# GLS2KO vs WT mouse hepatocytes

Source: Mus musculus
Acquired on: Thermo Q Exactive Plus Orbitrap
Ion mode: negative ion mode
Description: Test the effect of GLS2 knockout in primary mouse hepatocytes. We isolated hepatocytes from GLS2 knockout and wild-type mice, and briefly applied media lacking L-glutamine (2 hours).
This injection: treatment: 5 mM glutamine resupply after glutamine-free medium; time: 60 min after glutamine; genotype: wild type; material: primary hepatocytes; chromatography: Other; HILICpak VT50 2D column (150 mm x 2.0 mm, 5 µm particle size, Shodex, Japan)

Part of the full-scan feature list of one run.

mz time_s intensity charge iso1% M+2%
121.0295 1029 6.3e4 - - -
355.9382 1029 6.1e4 - - -
146.0703 1029 5.9e4 - - -
188.9055 1029 2.8e5 - - -
72.9931 1029 1.9e5 - - -
126.8849 1029 1.5e5 - - -
126.2140 1029 1.2e5 - - -
146.0208 1029 7.1e4 - - -
299.9510 1029 5.4e4 - - -
127.2543 1029 5.1e4 - - -
126.9516 1030 1.4e5 - - -
126.9251 1031 1.3e5 - - -
126.5570 1031 9.4e4 - - -
146.0221 1032 5.4e4 - - -
127.6025 1033 1.4e5 - - -
126.8588 1033 1.3e5 - - -
126.9348 1033 8.3e4 - - -
126.8837 1033 6.4e4 - - -
127.0529 1033 4.7e4 - - -
550.0615 1034 6.8e4 - - -
146.2275 1034 2.3e5 - - -
146.0707 1034 1.2e5 - - -
99.0503 1034 7.9e4 - - -
126.8862 1034 6.4e4 - - -
318.0184 1034 4.7e4 - - -
149.0534 1036 5.0e4 - - -
273.9581 1037 3.2e5 - - -
126.9516 1037 2.4e5 - - -
126.8851 1037 2.3e5 - - -
345.9743 1037 2.3e5 - - -
126.2134 1037 2.2e5 - - -
146.0214 1037 1.7e5 - - -
127.2552 1037 1.1e5 - - -
534.1293 1037 1.0e5 - - -
484.1164 1037 8.4e4 - - -
719.1009 1037 7.5e4 - - -
316.0212 1037 7.1e4 - - -
158.9119 1037 5.6e4 - - -
365.0949 1037 5.1e4 - - -
166.0227 1037 4.9e4 - - -
99.0497 1038 3.3e5 - - -
356.8972 1038 2.3e5 - - -
331.0553 1038 2.3e5 - - -
98.8491 1038 1.3e5 - - -
101.0498 1038 1.1e5 - - -
512.1477 1038 1.0e5 - - -
102.1614 1038 1.0e5 - - -
126.0310 1038 8.6e4 - - -
317.0855 1038 7.8e4 - - -
98.9631 1038 5.7e4 - - -
556.1128 1038 5.2e4 - - -
372.6664 1038 4.9e4 - - -
85.0295 1038 4.3e4 - - -
126.9253 1038 2.9e5 - - -
146.0711 1038 2.2e5 - - -
126.8579 1038 1.9e5 - - -
146.0199 1038 8.8e4 - - -
127.6019 1039 2.1e5 - - -
145.9877 1039 1.6e5 - - -
145.1923 1040 1.7e5 - - -
127.2542 1040 1.2e5 - - -
127.8870 1040 1.1e5 - - -
146.1044 1040 1.1e5 - - -
697.1187 1040 8.9e4 - - -
104.0604 1040 6.7e4 - - -
344.9808 1040 5.8e4 - - -
129.0325 1041 6.3e4 - - -
146.0823 1041 6.2e4 - - -
146.0629 1041 5.9e4 - - -
293.0992 1041 5.2e4 - - -
146.0647 1041 5.1e4 - - -
318.7378 1041 4.6e4 - - -
191.0199 1041 4.5e4 - - -
99.9534 1042 6.1e4 - - -
126.9521 1043 1.9e5 - - -
215.0368 1043 6.2e4 - - -
100.9609 1043 5.2e4 - - -
146.0719 1043 9.5e4 - - -
528.0800 1047 2.2e5 1 26 -
126.5565 1047 1.8e5 - - -
145.6156 1047 1.5e5 - - -
127.2545 1047 1.4e5 - - -
134.0473 1047 1.3e5 - - -
353.0374 1047 1.3e5 - - -
146.4773 1047 1.1e5 - - -
173.0203 1047 7.7e4 - - -
544.0537 1047 5.9e4 - - -
360.0486 1047 5.3e4 - - -
172.9105 1047 5.1e4 - - -
85.0296 1047 4.9e4 - - -
384.9284 1047 4.8e4 - - -
343.1127 1047 2.3e5 - - -
506.0984 1047 2.2e5 - - -
129.0193 1047 1.9e5 - - -
146.9065 1047 1.8e5 - - -
145.1928 1047 1.5e5 - - -
280.0204 1047 1.0e5 - - -
82.9542 1047 6.2e4 - - -
371.2000 1047 5.3e4 - - -
129.0324 1047 5.3e4 - - -
186.0772 1047 5.0e4 - - -
372.6657 1047 4.8e4 - - -
433.9896 1047 4.6e4 - - -
332.0584 1047 4.4e4 - - -
161.0455 1047 4.4e4 - - -
165.0193 1048 3.1e5 - - -
99.0503 1048 1.2e5 - - -
226.8304 1048 1.1e5 - - -
145.0143 1049 2.5e5 - - -
126.9197 1049 7.4e4 - - -
149.0534 1049 7.1e4 - - -
98.9812 1049 4.6e4 - - -
126.8911 1050 9.9e4 - - -
146.0288 1050 7.1e4 - - -
344.9804 1050 5.5e4 - - -
103.0531 1050 4.8e4 - - -
127.6018 1051 2.1e5 - - -
126.2138 1051 2.0e5 - - -
121.0296 1051 1.1e5 - - -
78.9591 1051 7.6e4 - - -
102.9504 1051 7.2e4 - - -
127.0149 1051 4.4e4 - - -
126.8848 1052 1.7e5 - - -
126.9253 1052 1.5e5 - - -
146.0826 1052 6.1e4 - - -
146.0627 1052 5.5e4 - - -
98.9171 1052 4.5e4 - - -
522.0723 1052 4.5e4 - - -
146.0217 1052 1.2e5 - - -
375.0194 1052 7.5e4 - - -
126.9256 1053 1.6e5 - - -
126.8851 1054 1.4e5 - - -
126.8754 1054 7.0e4 - - -
149.0537 1054 5.3e4 - - -
318.0182 1054 4.7e4 - - -
126.9252 1055 2.0e5 - - -
126.8904 1055 5.9e4 - - -
126.9351 1055 5.5e4 - - -
126.8582 1057 1.4e5 - - -
110.9853 1057 1.4e5 - - -
126.2138 1057 1.2e5 - - -
126.9524 1057 7.9e4 - - -
126.9520 1058 1.8e5 - - -
72.9931 1058 1.7e5 - - -
370.9129 1058 1.4e5 - - -
127.2547 1058 8.4e4 - - -
85.0296 1058 4.6e4 - - -
188.9055 1058 2.6e5 - - -
145.8663 1058 2.2e5 - - -
98.8489 1058 9.2e4 - - -
299.9508 1058 5.9e4 - - -
117.0194 1059 2.0e5 1 4 -
355.9382 1059 5.4e4 - - -
100.9608 1059 5.0e4 - - -
126.9254 1060 1.4e5 - - -
158.0143 1061 5.2e4 - - -
296.9437 1061 4.7e4 - - -
341.9227 1062 2.4e5 1 7 -
159.0107 1062 2.2e5 - - -
126.8854 1063 1.7e5 - - -
83.0251 1063 1.2e5 - - -
119.0351 1063 9.6e4 - - -
126.2132 1063 7.5e4 - - -
215.0368 1063 4.9e4 - - -
98.8483 1063 1.1e5 - - -
486.9576 1063 9.2e4 - - -
464.9759 1063 7.1e4 1 6 -
97.9254 1063 5.4e4 - - -
98.1240 1063 4.4e4 - - -
99.0281 1064 2.2e5 - - -
126.7587 1065 3.0e5 - - -
117.0002 1066 5.5e4 - - -
317.9225 1068 1.3e5 1 7 -
508.9394 1068 6.0e4 - - -
236.0153 1070 3.3e5 - - -
145.8653 1070 8.0e4 - - -
98.8484 1070 6.4e4 - - -
97.9259 1070 4.8e4 - - -
126.7598 1071 2.3e5 - - -
127.0518 1072 2.4e5 - - -
304.0029 1075 8.6e4 1 12 -
211.8828 1075 8.5e4 - - -
126.8846 1076 5.6e4 - - -
126.8576 1076 4.9e4 - - -
83.0251 1077 1.4e5 - - -
142.9962 1077 6.1e4 - - -
180.9732 1077 4.5e4 - - -
126.9519 1077 7.2e4 - - -
248.9605 1077 6.0e4 - - -
126.2142 1077 5.0e4 - - -
127.0515 1080 3.3e5 - - -
126.8583 1080 7.3e4 - - -
224.9032 1080 5.7e4 - - -
245.1144 1080 5.3e4 - - -
69.0095 1081 1.6e5 - - -
83.0252 1081 1.5e5 - - -
91.0037 1082 1.8e5 - - -
126.9243 1082 6.0e4 - - -
126.8849 1083 8.7e4 - - -
301.0656 1084 1.1e5 - - -
323.0477 1084 8.0e4 1 13 -
345.0298 1084 4.6e4 1 10 -
126.5564 1086 5.9e4 - - -
126.9522 1089 6.2e4 - - -
83.0252 1090 1.2e5 - - -
126.8856 1091 7.2e4 - - -
126.9251 1092 9.5e4 - - -
127.0511 1093 3.3e5 - - -
126.2135 1094 6.5e4 - - -
126.9247 1094 6.2e4 - - -
126.8848 1097 7.4e4 - - -
126.9518 1097 7.2e4 - - -
188.9056 1098 1.3e5 - - -
126.8587 1098 6.2e4 - - -
126.8857 1098 1.1e5 - - -
126.9259 1098 7.0e4 - - -
226.8305 1098 4.3e4 - - -
329.0971 1099 1.2e5 - - -
442.0697 1099 7.3e4 1 17 -
127.6021 1099 7.2e4 - - -
309.0319 1100 2.3e5 1 10 -
115.0038 1100 2.3e5 - - -
331.0140 1100 1.5e5 - - -
165.0194 1100 1.0e5 1 9 14
114.0197 1100 9.4e4 - - -
458.9264 1100 7.5e4 - - -
436.9446 1100 7.2e4 1 13 -
126.2138 1100 7.2e4 - - -
370.9130 1100 5.6e4 - - -
464.0517 1100 5.0e4 1 17 -
154.0123 1100 4.8e4 - - -
297.8987 1100 4.6e4 - - -
126.7597 1101 2.3e5 - - -
83.0251 1101 1.6e5 - - -
159.0107 1101 1.1e5 - - -
126.9519 1101 7.2e4 - - -
131.0351 1101 6.1e4 - - -
132.1850 1102 6.8e4 - - -
72.9931 1103 1.6e5 - - -
126.7593 1104 1.7e5 - - -
131.8751 1105 6.5e4 - - -
127.6020 1106 5.5e4 - - -
98.8485 1110 6.4e4 - - -
100.9609 1110 4.3e4 - - -
289.9872 1111 8.3e4 1 4 -
126.9519 1111 8.0e4 - - -
303.9068 1111 6.5e4 - - -
209.0698 1111 4.6e4 - - -
158.0823 1111 7.4e4 - - -
126.8848 1113 7.1e4 - - -
126.9245 1113 5.4e4 - - -
126.9517 1114 6.5e4 - - -
127.6018 1115 6.0e4 - - -
126.2140 1115 5.9e4 - - -
126.7593 1117 2.0e5 - - -
99.0498 1118 5.7e4 - - -
75.0752 1118 4.8e4 - - -
277.2702 1118 4.7e4 - - -
126.7588 1118 3.3e5 - - -
360.7152 1120 7.4e4 - - -
126.8859 1123 5.5e4 - - -
236.0154 1125 6.7e4 - - -
126.9254 1125 8.3e4 - - -
126.9518 1125 6.6e4 - - -
126.8850 1127 8.2e4 - - -
224.9032 1128 1.8e5 - - -
126.5564 1128 5.7e4 - - -
91.0037 1129 1.7e5 - - -
89.0245 1131 1.0e5 - - -
182.9887 1132 2.8e5 1 4 -
91.0037 1132 1.8e5 - - -
69.0095 1132 1.6e5 1 2 -
142.9962 1132 1.4e5 - - -
83.0251 1132 1.4e5 1 3 -
128.9595 1132 1.3e5 - - -
180.9732 1132 9.7e4 - - -
72.9931 1132 8.8e4 - - -
126.8580 1132 7.4e4 - - -
262.8799 1132 6.7e4 - - -
264.8173 1133 1.2e5 - - -
127.0517 1135 2.4e5 - - -
126.2140 1137 5.0e4 - - -
69.0095 1140 1.3e5 - - -
83.0252 1143 1.4e5 - - -
126.8850 1143 8.9e4 - - -
72.9932 1143 7.5e4 - - -
126.2135 1143 6.5e4 - - -
126.9252 1145 6.4e4 - - -
248.9606 1146 1.5e5 - - -
126.9245 1146 6.0e4 - - -
69.0095 1147 1.4e5 - - -
126.8583 1147 6.5e4 - - -
126.9519 1148 6.3e4 - - -
126.7597 1150 2.2e5 - - -
127.0520 1150 1.9e5 - - -
316.9483 1151 9.6e4 - - -
83.0252 1152 1.1e5 - - -
126.8851 1153 7.1e4 - - -
126.2138 1153 5.4e4 - - -
91.0037 1153 1.7e5 - - -
288.6197 1153 5.1e4 2 44 -
126.9254 1155 8.1e4 - - -
126.9256 1156 7.7e4 - - -
126.8838 1156 4.4e4 - - -
114.9364 1157 1.3e5 - - -
126.8856 1157 6.3e4 - - -
126.9523 1157 6.0e4 - - -
72.9931 1158 6.0e4 - - -
69.0095 1159 1.6e5 - - -
83.0252 1159 1.3e5 - - -
126.7597 1160 9.5e4 - - -
127.6019 1161 6.5e4 - - -
126.2137 1161 6.2e4 - - -
170.0436 1170 7.6e4 - - -
126.7599 1171 1.2e5 - - -
126.2136 1171 5.6e4 - - -
126.9252 1172 5.7e4 - - -
126.8849 1173 7.0e4 - - -
126.8574 1173 4.4e4 - - -
91.0037 1174 1.7e5 - - -
126.9258 1174 6.7e4 - - -
72.9931 1174 6.5e4 - - -
127.0518 1175 1.8e5 - - -
114.9363 1175 1.3e5 - - -
126.8584 1175 7.0e4 - - -
126.7600 1180 1.3e5 - - -
126.5564 1180 6.2e4 3 25 -
99.0496 1180 4.8e4 - - -
91.0037 1180 1.7e5 - - -
83.0251 1180 1.3e5 - - -
126.7590 1183 2.8e5 - - -
126.9253 1184 9.0e4 - - -
126.8851 1184 5.9e4 - - -
126.9249 1186 6.3e4 - - -
126.7592 1189 1.4e5 - - -
126.8586 1190 5.0e4 - - -
126.9512 1191 4.3e4 - - -
72.9932 1192 7.0e4 - - -
127.0513 1193 3.2e5 - - -
126.7597 1193 2.6e5 - - -
126.9518 1193 6.6e4 - - -
126.8581 1194 6.8e4 - - -
159.0108 1195 7.4e4 - - -
127.0523 1196 5.6e4 - - -
127.6024 1197 6.7e4 - - -
126.2137 1197 6.6e4 - - -
182.0436 1197 5.4e4 - - -
118.0229 1197 4.6e4 1 14 -
91.0038 1200 1.6e5 - - -
266.9136 1200 4.8e4 - - -
146.0459 1202 3.1e5 - - -
83.0251 1202 1.3e5 - - -
89.0245 1202 1.2e5 - - -
211.8828 1202 9.9e4 - - -
72.9932 1202 7.7e4 - - -
73.0295 1202 7.5e4 - - -
99.0496 1202 6.5e4 - - -
98.8484 1202 4.8e4 - - -
217.0830 1203 7.1e4 - - -
127.0515 1204 1.2e5 - - -
126.8849 1204 8.4e4 - - -
310.1023 1206 9.2e4 1 15 -
92.0255 1206 8.3e4 - - -
126.8585 1206 6.9e4 - - -
126.9251 1206 5.6e4 - - -
126.7595 1209 2.2e5 - - -
367.0621 1209 1.6e5 1 13 9
128.0352 1210 1.5e5 1 8 -
172.0362 1210 1.2e5 - - -
126.9516 1210 7.1e4 - - -
126.8577 1210 5.3e4 - - -
126.9260 1211 4.4e4 - - -
126.9252 1213 7.2e4 - - -
127.6019 1214 6.8e4 - - -
126.2133 1214 6.7e4 - - -
126.9517 1214 6.4e4 - - -
127.0516 1215 2.7e5 - - -
126.7597 1215 2.1e5 - - -
72.9931 1215 9.2e4 - - -
187.1089 1215 6.7e4 - - -
333.0596 1215 6.5e4 - - -
347.0758 1215 4.5e4 - - -
228.9942 1215 4.4e4 - - -
126.8851 1216 7.9e4 - - -
126.8582 1216 7.3e4 - - -
126.8850 1218 7.3e4 - - -
83.0252 1219 1.1e5 - - -
126.8576 1219 4.4e4 - - -
126.2134 1220 5.8e4 - - -
159.0108 1221 4.7e4 - - -
127.6017 1223 4.7e4 - - -
126.9254 1224 5.0e4 - - -
251.0708 1228 1.5e5 1 9 -
126.9519 1228 6.2e4 - - -
69.0095 1230 1.7e5 - - -
101.0244 1230 1.6e5 - - -
127.0519 1230 7.7e4 - - -
318.7377 1230 4.4e4 - - -
126.9513 1231 4.8e4 - - -
127.0518 1232 2.2e5 - - -
